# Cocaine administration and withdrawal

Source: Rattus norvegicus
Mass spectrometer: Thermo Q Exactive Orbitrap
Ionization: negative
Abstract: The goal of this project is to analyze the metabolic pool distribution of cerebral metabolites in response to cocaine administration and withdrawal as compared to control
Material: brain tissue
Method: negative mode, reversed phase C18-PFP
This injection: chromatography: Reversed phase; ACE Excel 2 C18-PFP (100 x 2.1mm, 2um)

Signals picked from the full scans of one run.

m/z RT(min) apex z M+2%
988.6 5.06 6.4e3 - -
891.3 5.06 5.8e3 - -
386.3 5.06 5.7e3 - -
353.3 5.06 1.5e4 - -
230.2 5.06 1.4e4 - -
206.3 5.06 1.2e4 - -
459.4 5.06 1.2e4 - -
935.8 5.06 9.8e3 - -
915.5 5.06 7.2e3 - -
652.6 5.06 6.7e3 - -
701.4 5.06 5.9e3 - -
472.3 5.06 5.7e3 - -
291.3 5.07 2.0e4 - -
679.4 5.07 1.2e4 1 -
973.9 5.07 7.2e3 - -
932.4 5.07 6.6e3 - -
349.3 5.07 6.4e3 - -
880.8 5.07 5.9e3 - -
980.9 5.07 5.8e3 - -
185.1 5.08 3.0e4 - -
964.8 5.08 8.8e3 - -
847.2 5.08 8.5e3 - -
205.2 5.08 7.7e3 - -
375.2 5.08 7.1e3 - -
564.6 5.08 5.8e3 - -
517.3 5.08 1.2e4 - -
939.3 5.08 1.1e4 - -
385.3 5.08 1.1e4 - -
488.5 5.08 7.9e3 - -
419.2 5.08 7.1e3 - -
427.5 5.08 6.0e3 - -
484.4 5.08 5.7e3 - -
528.3 5.08 5.7e3 - -
209.2 5.09 2.4e4 - -
518.4 5.09 7.4e3 - -
633.4 5.09 6.4e3 - -
189.1 5.09 5.7e3 - -
243.2 5.10 2.0e4 - -
245.2 5.10 1.6e4 - -
264.4 5.10 9.9e3 - -
412.3 5.10 9.5e3 - -
367.4 5.10 7.5e3 - -
610.4 5.10 6.7e3 - -
502.9 5.10 5.9e3 - -
265.2 5.11 3.5e4 - -
382.4 5.11 1.7e4 - -
430.3 5.11 9.9e3 - -
315.3 5.11 3.6e4 - -
463.2 5.11 2.0e4 - -
421.2 5.11 1.2e4 - -
810.5 5.11 9.5e3 - -
694.7 5.11 6.2e3 - -
301.0 5.12 2.0e4 1 -
294.3 5.12 1.3e4 - -
432.4 5.12 8.6e3 - -
286.9 5.12 8.1e3 - -
762.4 5.12 6.6e3 - -
741.7 5.12 6.5e3 - -
786.3 5.12 6.4e3 - -
717.2 5.12 6.0e3 - -
329.2 5.13 2.6e4 - -
288.2 5.13 2.0e4 - -
233.2 5.13 1.3e4 - -
460.4 5.13 9.4e3 - -
725.1 5.13 7.6e3 - -
746.4 5.13 6.6e3 - -
712.6 5.13 6.2e3 - -
911.3 5.13 6.2e3 - -
337.2 5.13 3.0e4 1 -
498.4 5.13 2.2e4 1 14
703.2 5.13 1.0e4 - -
493.3 5.13 9.5e3 - -
410.2 5.13 9.4e3 - -
975.5 5.13 8.7e3 - -
857.4 5.13 7.6e3 - -
802.9 5.13 6.5e3 - -
161.1 5.13 6.3e3 - -
492.6 5.13 6.0e3 - -
679.3 5.14 3.1e4 - -
290.2 5.14 3.0e4 - -
740.7 5.14 2.4e4 - -
952.5 5.14 1.7e4 - -
784.8 5.14 1.4e4 - -
479.3 5.14 1.4e4 1 -
951.2 5.14 1.3e4 - -
997.2 5.14 9.3e3 1 -
973.4 5.14 8.9e3 - -
942.3 5.14 6.9e3 - -
514.9 5.14 6.7e3 - -
733.1 5.14 6.3e3 - -
448.5 5.15 3.0e4 - -
115.0 5.15 1.6e4 - -
701.1 5.15 1.3e4 - -
416.3 5.15 1.2e4 - -
965.9 5.15 7.1e3 - -
563.3 5.15 7.0e3 - -
960.3 5.15 6.8e3 - -
457.3 5.15 3.9e4 1 -
319.3 5.15 3.7e4 - -
475.1 5.15 3.1e4 1 -
268.4 5.15 3.0e4 - -
402.3 5.15 2.3e4 - -
889.2 5.15 1.6e4 - -
862.4 5.15 1.3e4 - -
496.4 5.15 1.0e4 - -
871.0 5.15 8.0e3 - -
730.1 5.15 7.6e3 - -
896.9 5.15 7.0e3 - -
630.4 5.15 6.5e3 - -
926.4 5.15 6.3e3 - -
539.3 5.15 5.9e3 - -
471.1 5.16 3.5e4 - -
470.3 5.16 2.1e4 - -
537.8 5.16 1.3e4 - -
974.1 5.16 1.3e4 - -
437.5 5.16 1.2e4 - -
814.3 5.16 1.0e4 1 -
579.3 5.16 9.7e3 - -
506.4 5.16 9.5e3 - -
699.1 5.16 9.5e3 - -
533.4 5.16 8.1e3 - -
639.3 5.16 7.2e3 - -
564.4 5.16 6.9e3 - -
555.4 5.16 6.7e3 - -
893.6 5.16 5.7e3 - -
939.2 5.17 2.6e4 - -
184.1 5.17 2.6e4 - -
320.3 5.17 1.5e4 - -
327.2 5.17 1.3e4 - -
414.3 5.17 1.2e4 - -
203.3 5.17 1.2e4 - -
487.4 5.17 1.0e4 - -
351.3 5.17 8.9e3 - -
629.5 5.17 8.8e3 - -
409.8 5.17 7.9e3 - -
469.4 5.17 7.3e3 - -
921.3 5.17 7.2e3 - -
993.7 5.17 6.7e3 - -
379.2 5.17 6.7e3 - -
567.4 5.17 6.3e3 - -
433.3 5.17 1.4e4 - -
727.5 5.17 1.0e4 - -
686.7 5.17 9.5e3 - -
159.0 5.17 9.3e3 - -
966.4 5.17 9.1e3 - -
456.2 5.17 8.6e3 - -
363.2 5.17 8.6e3 - -
571.2 5.17 8.6e3 - -
977.6 5.17 8.3e3 - -
967.0 5.17 8.1e3 - -
811.8 5.17 7.9e3 - -
838.6 5.17 7.5e3 - -
705.2 5.18 2.4e4 1 22
263.1 5.18 2.2e4 - -
235.2 5.18 2.0e4 - -
384.5 5.18 1.7e4 - -
362.5 5.18 1.5e4 - -
781.1 5.18 8.3e3 - -
289.1 5.18 6.9e3 - -
961.6 5.18 6.4e3 - -
406.3 5.18 6.2e3 - -
820.6 5.18 6.1e3 - -
427.8 5.19 2.5e4 1 -
833.8 5.19 1.7e4 - -
417.2 5.19 1.6e4 - -
472.8 5.19 1.2e4 - -
429.2 5.19 1.1e4 - -
444.4 5.19 1.1e4 - -
418.3 5.19 9.3e3 - -
884.7 5.19 8.8e3 - -
658.8 5.19 7.7e3 - -
316.4 5.19 7.5e3 - -
205.1 5.19 6.6e3 - -
924.2 5.19 6.0e3 - -
768.6 5.19 6.0e3 - -
386.1 5.19 5.6e3 - -
291.3 5.19 2.4e4 - -
293.2 5.19 1.8e4 - -
894.4 5.19 1.5e4 - -
370.3 5.19 1.5e4 - -
340.4 5.19 9.4e3 - -
481.3 5.19 9.0e3 - -
649.5 5.19 8.4e3 - -
358.4 5.19 7.7e3 - -
672.5 5.19 7.6e3 - -
365.4 5.19 7.4e3 - -
969.5 5.19 6.6e3 - -
483.3 5.19 6.4e3 - -
859.4 5.20 2.5e4 - -
387.1 5.20 2.4e4 - -
957.8 5.20 1.6e4 - -
453.3 5.20 1.2e4 - -
309.4 5.20 7.2e3 - -
970.5 5.20 7.1e3 - -
278.2 5.20 6.8e3 - -
960.7 5.20 6.8e3 - -
671.4 5.20 5.7e3 - -
461.3 5.21 2.4e4 - -
541.4 5.21 1.7e4 - -
897.2 5.21 1.3e4 - -
885.2 5.21 1.2e4 - -
953.1 5.21 1.1e4 - -
846.6 5.21 1.1e4 - -
219.2 5.21 9.2e3 - -
868.0 5.21 7.2e3 - -
782.5 5.21 6.9e3 - -
852.4 5.21 6.7e3 - -
466.4 5.21 6.6e3 - -
937.4 5.21 6.1e3 - -
530.4 5.21 5.9e3 - -
688.5 5.21 5.8e3 - -
243.2 5.21 2.8e4 1 -
978.7 5.21 1.7e4 - -
939.7 5.21 1.4e4 - -
565.2 5.21 1.2e4 - -
953.3 5.21 1.0e4 - -
315.2 5.21 1.0e4 - -
944.9 5.21 9.9e3 - -
348.5 5.21 8.3e3 - -
868.8 5.21 7.8e3 - -
821.8 5.21 7.8e3 - -
911.2 5.21 7.7e3 - -
467.0 5.21 6.3e3 - -
539.6 5.21 5.9e3 - -
983.2 5.21 5.8e3 - -
381.2 5.22 2.6e4 - -
306.3 5.22 2.5e4 - -
307.2 5.22 2.4e4 - -
371.2 5.22 2.4e4 - -
287.2 5.22 2.4e4 - -
403.2 5.22 1.9e4 - -
863.3 5.22 1.5e4 - -
583.0 5.22 1.3e4 - -
389.3 5.22 1.1e4 - -
349.1 5.22 6.8e3 - -
553.2 5.22 6.6e3 - -
157.1 5.23 1.9e4 - -
373.2 5.23 1.4e4 - -
413.2 5.23 1.4e4 - -
851.1 5.23 1.3e4 - -
464.4 5.23 1.2e4 - -
596.6 5.23 8.5e3 - -
521.3 5.23 7.5e3 - -
984.5 5.23 7.2e3 - -
663.3 5.23 3.6e4 - -
502.3 5.23 3.4e4 1 -
435.3 5.23 2.7e4 1 -
476.0 5.23 2.0e4 - -
581.1 5.23 2.0e4 - -
485.0 5.23 1.8e4 - -
904.4 5.23 1.7e4 - -
837.5 5.23 1.1e4 - -
826.5 5.23 1.1e4 - -
369.3 5.23 1.0e4 - -
987.7 5.23 1.0e4 - -
606.7 5.23 9.9e3 - -
488.3 5.23 9.7e3 - -
455.4 5.23 9.6e3 - -
629.3 5.23 8.7e3 - -
411.3 5.23 8.6e3 - -
717.5 5.23 8.4e3 - -
431.2 5.23 8.1e3 - -
394.1 5.23 8.1e3 - -
787.1 5.23 7.9e3 - -
800.3 5.23 7.7e3 - -
231.1 5.23 7.4e3 - -
990.5 5.23 7.3e3 - -
537.6 5.23 6.9e3 - -
818.6 5.23 6.1e3 - -
339.4 5.24 3.3e4 - -
427.1 5.24 3.3e4 - -
516.2 5.24 3.1e4 - -
856.6 5.24 1.8e4 - -
656.5 5.24 1.7e4 - -
462.2 5.24 1.7e4 - -
987.1 5.24 1.7e4 - -
878.7 5.24 1.6e4 - -
711.2 5.24 1.5e4 - -
492.5 5.24 1.5e4 - -
457.5 5.24 1.4e4 - -
944.0 5.24 1.4e4 - -
621.7 5.24 1.3e4 - -
326.8 5.24 1.3e4 - -
758.9 5.24 1.3e4 - -
724.0 5.24 1.0e4 1 -
757.7 5.24 1.0e4 - -
882.4 5.24 9.9e3 - -
958.6 5.24 9.5e3 - -
972.9 5.24 9.5e3 - -
406.7 5.24 9.5e3 - -
954.8 5.24 9.0e3 - -
554.9 5.24 8.6e3 - -
771.2 5.24 8.4e3 - -
696.0 5.24 8.4e3 - -
906.9 5.24 8.2e3 - -
659.8 5.24 7.7e3 - -
796.4 5.24 7.7e3 - -
449.1 5.24 6.2e3 - -
737.2 5.24 6.0e3 - -
238.2 5.25 2.6e4 - -
364.9 5.25 2.6e4 - -
811.7 5.25 1.7e4 - -
390.2 5.25 1.7e4 - -
401.1 5.25 1.7e4 - -
361.2 5.25 1.6e4 - -
449.9 5.25 1.4e4 - -
405.5 5.25 1.4e4 - -
388.4 5.25 1.4e4 - -
720.3 5.25 1.3e4 - -
292.3 5.25 1.3e4 - -
547.6 5.25 1.2e4 - -
129.1 5.25 1.2e4 - -
557.2 5.25 1.2e4 - -
613.1 5.25 1.2e4 - -
959.7 5.25 1.1e4 - -
892.3 5.25 1.0e4 - -
511.2 5.25 1.0e4 - -
732.7 5.25 9.7e3 - -
955.6 5.25 9.4e3 - -
770.3 5.25 9.4e3 - -
486.5 5.25 9.4e3 - -
676.8 5.25 8.9e3 - -
525.1 5.25 8.9e3 - -
85.0 5.25 8.3e3 - -
580.4 5.25 7.6e3 - -
258.0 5.25 6.5e3 - -
588.4 5.25 6.3e3 - -
622.4 5.25 5.9e3 - -
293.3 5.25 3.7e4 - -
321.4 5.25 2.5e4 - -
310.3 5.25 2.0e4 - -
961.2 5.25 1.8e4 - -
916.6 5.25 1.7e4 - -
883.3 5.25 1.2e4 - -
407.4 5.25 1.1e4 - -
714.5 5.25 1.0e4 - -
463.3 5.25 9.8e3 - -
562.8 5.25 9.2e3 - -
718.5 5.25 8.2e3 - -
825.7 5.25 8.2e3 - -
785.3 5.25 7.9e3 - -
934.5 5.25 7.4e3 - -
995.2 5.25 7.1e3 - -
783.6 5.25 6.3e3 - -
989.2 5.25 6.3e3 - -
798.5 5.25 5.9e3 - -
909.2 5.25 5.7e3 - -
956.7 5.26 2.9e4 - -
567.4 5.26 2.1e4 1 -
415.1 5.26 1.9e4 - -
950.6 5.26 1.6e4 - -
899.3 5.26 1.5e4 - -
940.0 5.26 1.5e4 - -
946.1 5.26 1.2e4 - -
605.2 5.26 1.2e4 - -
393.7 5.26 1.1e4 - -
821.4 5.26 1.1e4 - -
607.3 5.26 1.0e4 - -
682.9 5.26 9.5e3 - -
221.1 5.26 9.3e3 - -
519.7 5.26 7.5e3 - -
838.1 5.26 7.2e3 - -
966.6 5.26 6.7e3 - -
359.2 5.27 3.2e4 - -
322.1 5.27 1.8e4 - -
425.3 5.27 1.7e4 - -
550.2 5.27 1.1e4 - -
429.2 5.27 1.1e4 - -
936.8 5.27 9.2e3 1 -
512.4 5.27 8.5e3 - -
491.0 5.27 6.6e3 - -
857.6 5.27 3.8e4 - -
958.2 5.27 2.1e4 - -
831.3 5.27 2.0e4 - -
383.0 5.27 1.9e4 - -
623.1 5.27 1.9e4 1 -
309.2 5.27 1.7e4 - -
978.4 5.27 1.5e4 - -
917.3 5.27 1.5e4 1 -
912.1 5.27 1.4e4 - -
341.2 5.27 1.4e4 - -
409.2 5.27 1.3e4 - -
728.5 5.27 8.0e3 - -
968.2 5.27 7.4e3 - -
670.6 5.27 7.2e3 - -
970.5 5.27 6.5e3 - -
287.3 5.28 3.7e4 1 -
372.7 5.28 2.9e4 - -
951.2 5.28 2.6e4 1 -
269.3 5.28 2.5e4 - -
645.4 5.28 2.1e4 - -
927.5 5.28 1.9e4 - -
957.3 5.28 1.7e4 - -
373.6 5.28 1.5e4 - -
143.0 5.28 1.3e4 - -
479.1 5.28 1.0e4 - -
323.3 5.28 1.0e4 - -
935.9 5.28 8.7e3 - -
994.0 5.28 8.4e3 - -
940.6 5.28 8.2e3 - -
